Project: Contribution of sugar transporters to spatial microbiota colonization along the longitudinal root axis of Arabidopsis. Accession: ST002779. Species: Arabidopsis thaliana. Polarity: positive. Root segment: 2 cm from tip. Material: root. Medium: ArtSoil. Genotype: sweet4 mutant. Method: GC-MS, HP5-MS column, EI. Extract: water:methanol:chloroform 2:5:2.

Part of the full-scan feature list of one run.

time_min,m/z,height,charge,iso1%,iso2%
11.22,317.0,2.3e3,-,-,-
11.23,176.1,1.4e4,1,20,11
11.23,208.0,1.8e3,-,-,-
11.23,128.0,6.5e3,-,-,-
11.23,348.2,4.4e3,-,-,-
11.24,221.1,6.1e3,-,-,-
11.24,205.1,5.8e3,-,-,-
11.24,160.0,4.9e3,-,-,-
11.24,116.0,4.5e3,-,-,-
11.24,143.0,4.4e3,-,-,-
11.24,191.0,4.4e3,-,-,-
11.24,206.0,2.2e3,-,-,-
11.25,292.1,1.6e4,1,30,15
11.25,334.1,1.5e4,1,33,16
11.25,189.1,1.4e4,-,-,-
11.25,163.1,1.2e4,1,21,12
11.25,130.0,1.1e4,-,-,-
11.25,142.0,1.1e4,-,-,-
11.25,190.1,9.2e3,-,-,-
11.25,172.1,9.0e3,-,-,-
11.25,349.2,8.7e3,1,33,19
11.25,132.0,8.2e3,-,-,-
11.25,245.1,7.6e3,-,-,-
11.25,244.0,7.5e3,-,-,-
11.25,115.0,7.3e3,-,-,-
11.25,135.0,3.5e3,-,-,-
11.25,144.0,3.4e3,-,-,-
11.25,98.0,3.4e3,-,-,-
11.25,246.0,3.1e3,-,-,-
11.25,105.0,2.3e3,-,-,-
11.25,200.0,1.9e3,-,-,-
11.25,70.0,9.7e3,-,-,-
11.25,103.0,7.1e3,-,-,-
11.25,99.0,4.2e3,-,-,-
11.25,114.0,3.1e3,-,-,-
11.25,262.1,2.4e3,-,-,-
11.25,161.0,2.0e3,-,-,-
11.25,131.0,1.6e4,-,-,-
11.26,72.1,1.3e4,-,-,-
11.26,215.0,2.7e3,-,-,-
11.27,140.0,1.4e4,-,-,-
11.27,66.0,8.6e3,-,-,-
11.27,154.0,8.3e3,-,-,-
11.27,93.7,5.1e3,-,-,-
11.27,87.0,2.6e3,-,-,-
11.27,139.0,1.9e3,-,-,-
11.27,68.0,1.8e3,-,-,-
11.27,214.1,7.8e3,-,-,-
11.27,228.1,6.3e3,-,-,-
11.27,112.0,6.2e3,-,-,-
11.27,86.0,6.1e3,-,-,-
11.27,273.1,6.0e3,-,-,-
11.27,141.0,4.8e3,-,-,-
11.27,93.5,4.7e3,-,-,-
11.27,107.3,4.2e3,-,-,-
11.27,67.0,4.1e3,-,-,-
11.27,71.1,3.8e3,-,-,-
11.27,113.0,3.4e3,-,-,-
11.27,229.1,3.0e3,-,-,-
11.27,61.0,6.6e3,-,-,-
11.27,96.0,6.4e3,-,-,-
11.27,97.0,2.7e3,-,-,-
11.27,80.0,2.6e3,-,-,-
11.27,110.0,2.5e3,-,-,-
11.27,274.1,1.9e3,-,-,-
11.27,81.0,1.9e3,-,-,-
11.28,129.0,5.7e3,-,-,-
11.28,83.0,4.2e3,-,-,-
11.28,283.1,3.8e3,1,28,19
11.28,171.0,3.1e3,-,-,-
11.28,237.1,5.5e3,-,-,-
11.28,170.0,2.7e3,-,-,-
11.28,82.0,2.7e3,-,-,-
11.28,222.1,2.5e3,-,-,-
11.28,238.1,2.2e3,-,-,-
11.28,146.1,6.6e3,-,-,-
11.28,159.1,5.7e3,-,-,-
11.28,173.0,3.9e3,-,-,-
11.28,254.0,2.6e3,-,-,-
11.28,240.0,1.8e3,-,-,-
11.29,186.0,1.7e4,1,17,-
11.29,276.1,1.3e4,1,26,12
11.29,201.0,3.5e3,-,-,-
11.29,145.0,2.6e3,-,-,-
11.29,198.0,1.8e3,-,-,-
11.29,248.1,4.3e3,1,28,-
11.29,297.1,2.2e3,-,-,-
11.33,100.0,9.7e3,-,-,-
11.33,247.1,4.6e3,-,-,-
11.33,68.0,1.9e3,-,-,-
11.33,86.0,1.4e4,-,-,-
11.33,216.1,1.1e4,-,-,-
11.33,246.1,1.1e4,-,-,-
11.33,143.0,9.0e3,-,-,-
11.33,142.1,7.6e3,-,-,-
11.33,172.1,7.2e3,-,-,-
11.33,144.2,3.6e3,-,-,-
11.33,144.7,3.5e3,-,-,-
11.33,214.1,3.1e3,-,-,-
11.33,70.0,2.8e3,-,-,-
11.36,299.0,2.1e3,1,32,19
11.38,144.0,5.0e3,-,-,-
11.38,85.1,3.7e3,-,-,-
11.38,87.0,3.5e3,-,-,-
11.38,252.0,1.9e3,-,-,-
11.39,111.1,1.5e4,1,15,27
11.39,143.0,1.1e4,-,-,-
11.39,109.1,8.7e3,-,-,-
11.39,132.0,7.5e3,-,-,-
11.39,129.0,3.9e3,-,-,-
11.39,95.0,3.7e3,-,-,-
11.39,96.1,3.6e3,-,-,-
11.39,145.0,2.5e3,-,-,-
11.39,91.0,2.3e3,-,-,-
11.39,228.1,2.2e3,-,-,-
11.39,121.0,2.0e3,-,-,-
11.39,157.1,1.8e4,1,19,-
11.39,213.1,1.7e4,1,18,-
11.39,115.1,1.2e4,-,-,-
11.39,139.1,1.2e4,1,17,21
11.39,216.1,8.5e3,-,-,-
11.39,215.1,5.7e3,-,-,-
11.39,217.1,5.4e3,-,-,-
11.39,218.0,1.9e3,-,-,-
11.39,201.1,3.7e3,-,-,-
11.39,116.0,3.6e3,-,-,-
11.39,185.0,2.2e3,-,-,-
11.40,172.0,3.4e3,-,-,-
11.40,156.1,1.3e4,-,-,-
11.40,171.1,1.0e4,-,-,-
11.40,100.0,5.4e3,-,-,-
11.40,329.1,3.5e3,1,29,20
11.40,199.0,2.8e3,-,-,-
11.40,257.1,5.6e3,-,-,-
11.43,66.0,8.1e3,-,-,-
11.45,107.0,4.2e3,-,-,-
11.46,191.1,2.6e3,-,-,-
11.46,247.1,2.6e3,-,-,-
11.46,175.0,2.3e3,-,-,-
11.46,221.0,1.8e3,-,-,-
11.48,120.1,2.9e3,-,-,-
11.48,106.0,2.1e3,-,-,-
11.49,271.0,1.8e3,-,-,-
11.50,112.0,2.3e3,-,-,-
11.51,342.1,1.3e4,1,34,17
11.51,327.0,2.3e3,-,-,-
11.51,211.0,2.3e3,1,22,14
11.52,142.0,3.3e3,-,-,-
11.52,232.1,4.0e3,1,25,10
11.53,447.1,2.4e3,1,46,30
11.53,205.1,8.2e3,-,-,-
11.53,292.1,1.7e4,1,34,16
11.53,221.0,3.1e3,-,-,-
11.53,206.1,2.1e3,-,-,-
11.54,220.1,9.1e3,-,-,-
11.54,117.0,6.5e3,-,-,-
11.54,217.1,6.3e3,-,-,-
11.54,102.0,3.2e3,-,-,-
11.54,143.0,2.3e3,-,-,-
11.54,231.1,3.2e3,-,-,-
11.54,317.1,2.0e3,-,-,-
11.55,83.1,5.0e3,-,-,-
11.56,191.0,3.8e3,1,23,-
11.60,100.0,3.2e3,-,-,-
11.60,220.1,1.2e4,-,-,-
11.60,218.1,1.0e4,-,-,-
11.61,243.1,4.3e3,-,-,-
11.62,222.0,3.9e3,-,-,-
11.62,295.1,3.7e3,1,33,21
11.62,281.0,2.4e3,-,-,-
11.63,221.1,1.4e4,-,-,-
11.63,207.0,5.4e3,1,24,20
11.63,341.0,2.8e3,-,-,-
11.63,355.0,2.5e3,-,-,-
11.63,223.0,2.0e3,-,-,-
11.63,129.0,2.6e3,-,-,-
11.64,219.1,7.0e3,-,-,-
11.65,215.1,2.3e3,-,-,-
11.66,159.0,2.8e3,-,-,-
11.66,83.0,3.8e3,-,-,-
11.69,217.1,1.3e4,1,26,13
11.69,221.1,2.0e3,-,-,-
11.69,292.1,9.7e3,1,31,15
11.69,220.1,4.8e3,-,-,-
11.70,205.1,4.7e3,-,-,-
11.71,204.0,3.7e3,-,-,-
11.73,383.1,3.9e3,1,35,14
11.74,169.1,1.6e4,1,16,-
11.74,126.0,9.5e3,-,-,-
11.74,201.1,2.4e3,-,-,-
11.74,83.0,2.7e3,-,-,-
11.75,157.0,1.8e3,-,-,-
11.76,89.0,2.5e3,-,-,-
11.76,247.1,2.3e3,-,-,-
11.76,198.0,7.2e3,-,-,-
11.76,129.0,5.2e3,-,-,-
11.76,100.0,4.7e3,-,-,-
11.76,257.1,3.0e3,-,-,-
11.76,229.0,2.5e3,-,-,-
11.76,199.0,2.2e3,-,-,-
11.76,185.0,2.2e3,-,-,-
11.76,114.0,2.1e3,-,-,-
11.76,202.0,2.0e3,-,-,-
11.76,156.0,5.6e3,-,-,-
11.76,288.1,3.3e3,1,33,-
11.76,186.0,2.5e3,-,-,-
11.76,304.1,2.9e3,-,-,-
11.79,110.0,4.6e3,-,-,-
11.79,70.0,4.5e3,-,-,-
11.79,224.0,3.7e3,1,20,10
11.80,105.0,6.7e3,-,-,-
11.80,118.0,3.2e3,-,-,-
11.80,144.0,2.4e3,-,-,-
11.80,84.1,1.1e4,-,-,-
11.80,91.0,8.2e3,-,-,-
11.80,132.1,7.4e3,-,-,-
11.80,103.0,7.1e3,-,-,-
11.80,102.0,4.3e3,-,-,-
11.80,104.0,4.2e3,-,-,-
11.80,114.0,2.0e3,-,-,-
11.80,106.0,1.9e3,-,-,-
11.81,250.1,9.2e3,1,22,9
11.81,146.1,7.0e3,-,-,-
11.81,116.0,2.7e3,-,-,-
11.81,159.0,2.4e3,-,-,-
11.81,117.1,7.2e3,-,-,-
11.81,66.9,2.0e3,-,-,-
11.82,83.0,2.7e3,-,-,-
11.82,243.0,2.3e3,-,-,-
11.82,184.0,6.2e3,-,-,-
11.82,272.1,3.2e3,-,-,-
11.82,153.1,2.5e3,-,-,-
11.83,369.1,3.1e3,1,30,13
11.88,85.1,3.8e3,-,-,-
11.89,71.1,5.1e3,-,-,-
11.93,261.0,2.9e3,1,21,25
11.93,244.0,2.8e3,-,-,-
11.93,186.0,2.3e3,-,-,-
11.93,116.0,1.8e4,-,-,-
11.93,130.0,1.2e4,-,-,-
11.93,100.0,4.3e3,-,-,-
11.93,143.0,4.3e3,-,-,-
11.93,141.0,3.4e3,-,-,-
11.93,144.1,3.3e3,-,-,-
11.93,128.0,3.2e3,-,-,-
11.93,89.0,2.3e3,-,-,-
11.93,204.0,2.1e3,-,-,-
11.93,163.0,2.1e3,-,-,-
11.93,103.1,8.4e3,-,-,-
11.93,115.0,5.0e3,-,-,-
11.93,157.0,4.5e3,-,-,-
11.93,305.1,3.7e3,-,-,-
11.93,259.1,2.8e3,1,24,-
11.93,243.1,2.4e3,-,-,-
11.93,145.0,2.3e3,-,-,-
11.93,158.0,2.1e3,-,-,-
11.93,215.1,1.9e3,-,-,-
11.94,191.1,1.0e4,1,20,15
11.94,231.1,1.0e4,-,-,-
11.94,133.0,9.6e3,-,-,-
11.94,393.2,5.2e3,1,36,28
11.94,221.1,4.7e3,1,27,18
11.94,321.1,3.4e3,1,29,17
11.94,101.0,3.4e3,-,-,-
11.94,291.1,3.2e3,-,-,-
11.94,423.2,3.2e3,1,45,17
11.94,232.0,3.0e3,-,-,-
11.94,277.1,2.9e3,-,-,-
11.94,189.0,2.8e3,-,-,-
11.94,177.0,2.1e3,-,-,-
11.94,175.0,2.0e3,-,-,-
11.94,335.1,2.0e3,1,29,19
11.94,233.1,4.5e3,-,-,-
11.94,333.1,3.4e3,1,36,-
11.94,218.1,4.5e3,-,-,-
11.99,155.0,3.1e3,-,-,-
11.99,301.1,2.8e3,-,-,-
11.99,227.1,7.6e3,1,25,14
11.99,344.1,4.1e3,1,36,19
11.99,154.0,2.5e3,-,-,-
11.99,211.0,1.2e4,1,19,-
12.00,129.0,4.2e3,-,-,-
12.00,283.0,4.1e3,1,30,20
12.01,218.1,3.0e3,-,-,-
12.01,217.1,9.0e3,-,-,-
12.01,231.0,1.8e3,-,-,-
12.02,233.1,2.9e3,-,-,-
12.02,204.0,2.3e3,-,-,-
12.02,157.0,5.8e3,-,-,-
12.03,189.0,2.1e3,-,-,-
12.03,156.1,8.8e3,-,-,-
12.04,179.0,1.8e3,-,-,-
12.04,327.1,4.7e3,1,30,19
12.04,254.0,2.3e3,-,-,-
12.07,244.1,6.6e3,-,-,-
12.07,295.1,2.4e3,1,27,19
12.07,245.1,2.2e3,-,-,-
12.10,292.1,2.2e3,-,-,-
12.10,219.0,1.9e3,-,-,-
12.13,159.0,2.7e3,-,-,-
12.13,216.0,2.5e3,-,-,-
12.13,188.0,2.4e3,-,-,-
12.13,144.0,1.8e3,-,-,-
12.13,142.1,9.4e3,-,-,-
12.13,70.0,3.7e3,-,-,-
12.17,203.1,6.9e3,-,-,-
12.17,175.0,2.3e3,-,-,-
12.17,160.0,2.2e3,-,-,-
12.18,101.0,7.5e3,-,-,-
12.18,174.1,7.1e3,-,-,-
12.18,172.0,3.9e3,-,-,-
12.18,143.0,3.6e3,-,-,-
12.18,83.0,3.0e3,-,-,-
12.18,155.1,2.9e3,-,-,-
12.18,273.1,2.3e3,-,-,-
12.18,130.0,1.6e4,-,-,-
12.18,140.0,1.2e4,-,-,-
12.18,320.1,1.0e4,-,-,-
12.18,274.1,1.0e4,1,26,24
12.18,219.1,9.3e3,-,-,-
12.18,221.1,9.3e3,-,-,-
12.18,72.1,8.5e3,-,-,-
12.18,132.0,8.3e3,-,-,-
12.18,114.1,8.0e3,-,-,-
12.18,115.0,7.7e3,-,-,-
12.18,103.0,7.6e3,-,-,-
12.18,117.0,7.5e3,-,-,-
12.18,202.1,7.3e3,-,-,-
12.18,113.0,6.5e3,-,-,-
12.18,220.1,5.0e3,-,-,-
12.18,214.0,5.0e3,-,-,-
12.18,216.1,4.6e3,-,-,-
12.18,321.1,4.2e3,-,-,-
12.18,159.0,4.0e3,-,-,-
12.18,102.0,3.9e3,-,-,-
12.18,112.0,3.6e3,-,-,-
12.18,244.1,3.2e3,-,-,-
12.18,189.0,3.2e3,-,-,-
12.18,119.0,3.1e3,-,-,-
12.18,135.0,3.1e3,-,-,-
12.18,188.0,2.9e3,-,-,-
12.18,98.0,2.7e3,-,-,-
12.18,322.1,2.5e3,1,27,-
12.18,222.0,2.5e3,-,-,-
12.18,186.0,2.4e3,-,-,-
12.18,144.0,2.3e3,-,-,-
12.18,145.1,1.9e3,-,-,-
12.18,116.0,4.0e3,-,-,-
12.18,61.0,3.5e3,-,-,-
12.18,99.0,3.1e3,-,-,-
12.18,141.0,2.5e3,-,-,-
12.18,89.0,2.3e3,-,-,-
12.18,229.1,2.1e3,-,-,-
12.18,163.0,2.1e3,-,-,-
12.19,217.1,6.7e3,-,-,-
12.19,190.0,3.7e3,-,-,-
12.19,191.0,2.9e3,-,-,-
12.19,154.0,2.1e3,-,-,-
12.20,201.0,2.2e3,-,-,-
12.20,173.0,2.2e3,-,-,-
12.20,146.1,5.7e3,-,-,-
12.22,223.0,3.3e3,-,-,-
12.23,193.1,2.9e3,-,-,-
12.23,262.1,8.6e3,1,26,12
12.23,267.0,4.7e3,-,-,-
12.27,63.0,1.9e3,-,-,-
12.27,218.1,1.7e4,1,24,10
12.27,80.1,5.4e3,-,-,-
12.27,81.1,5.1e3,-,-,-
12.27,91.0,2.5e3,-,-,-
12.28,138.1,1.3e4,1,13,-
12.28,185.1,1.2e4,1,13,8
12.28,110.1,1.1e4,1,13,-
12.28,192.1,1.1e4,1,22,7
12.28,83.1,8.3e3,-,-,-
12.28,97.0,6.6e3,-,-,-
12.28,108.1,6.3e3,-,-,-
12.28,67.0,4.0e3,-,-,-
12.28,95.1,3.9e3,-,-,-
12.28,93.0,3.4e3,-,-,-
12.28,87.0,2.5e3,-,-,-
12.28,68.1,2.3e3,-,-,-
12.28,145.1,1.9e3,-,-,-
12.28,82.1,7.0e3,-,-,-
12.28,94.1,5.1e3,-,-,-
12.28,136.1,4.9e3,1,17,-
12.28,170.1,4.5e3,-,-,-
12.28,122.1,4.0e3,-,-,-
12.28,62.0,3.4e3,-,-,-
12.28,109.0,3.0e3,-,-,-
12.33,216.1,1.3e4,-,-,-
12.33,189.1,7.3e3,-,-,-
12.33,172.0,4.1e3,-,-,-
12.33,114.0,4.0e3,-,-,-
12.33,190.0,4.0e3,-,-,-
12.33,304.1,2.5e3,-,-,-
12.33,202.0,2.4e3,-,-,-
12.33,305.1,2.0e3,-,-,-
12.34,231.1,7.2e3,-,-,-
12.34,303.2,6.8e3,-,-,-
